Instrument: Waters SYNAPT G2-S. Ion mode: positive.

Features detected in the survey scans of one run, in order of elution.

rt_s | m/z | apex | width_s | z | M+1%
1204 | 450.344 | 4.1e2 | 7 | - | -
1204 | 310.329 | 3.1e2 | 7 | - | -
1204 | 382.293 | 5.1e2 | 3 | - | -
1205 | 282.052 | 5.8e2 | 6 | - | -
1205 | 507.318 | 5.7e2 | 1 | - | -
1205 | 348.331 | 3.1e2 | 1 | - | -
1205 | 279.279 | 3.1e2 | 4 | - | -
1205 | 407.221 | 5.0e2 | 10 | - | -
1205 | 294.218 | 4.5e2 | 5 | - | -
1205 | 454.437 | 5.7e2 | 7 | 1 | 49
1205 | 559.383 | 4.7e2 | 1 | - | -
1205 | 512.416 | 3.9e2 | 4 | 1 | 47
1205 | 296.193 | 3.3e2 | 3 | - | -
1205 | 551.388 | 4.8e2 | 1 | - | -
1205 | 657.217 | 4.6e2 | 11 | - | -
1205 | 245.065 | 3.9e2 | 1 | - | -
1205 | 499.290 | 3.3e2 | 8 | - | -
1206 | 374.256 | 4.2e2 | 4 | - | -
1206 | 510.334 | 3.3e2 | 6 | - | -
1206 | 427.294 | 3.3e2 | 2 | - | -
1206 | 426.076 | 4.7e2 | 6 | - | -
1206 | 471.326 | 3.9e2 | 2 | - | -
1206 | 536.879 | 3.2e2 | 5 | - | -
1206 | 563.348 | 4.1e2 | 3 | - | -
1206 | 413.322 | 3.6e2 | 5 | - | -
1206 | 433.101 | 5.5e2 | 1 | 1 | 44
1206 | 283.049 | 4.2e2 | 1 | - | -
1206 | 551.887 | 4.1e2 | 6 | - | -
1207 | 503.323 | 4.1e2 | 5 | - | -
1207 | 444.345 | 3.2e2 | 1 | - | -
1207 | 565.335 | 3.2e2 | 6 | - | -
1207 | 551.334 | 4.9e2 | 9 | - | -
1207 | 603.406 | 3.7e2 | 4 | - | -
1207 | 550.317 | 4.6e2 | 3 | 1 | 29
1209 | 337.360 | 5.0e2 | 5 | - | -
1209 | 355.368 | 3.1e2 | 11 | - | -
1209 | 382.303 | 3.2e2 | 7 | - | -
1209 | 415.039 | 5.0e2 | 8 | - | -
1210 | 452.822 | 3.9e2 | 6 | - | -
1210 | 544.305 | 3.5e2 | 4 | - | -
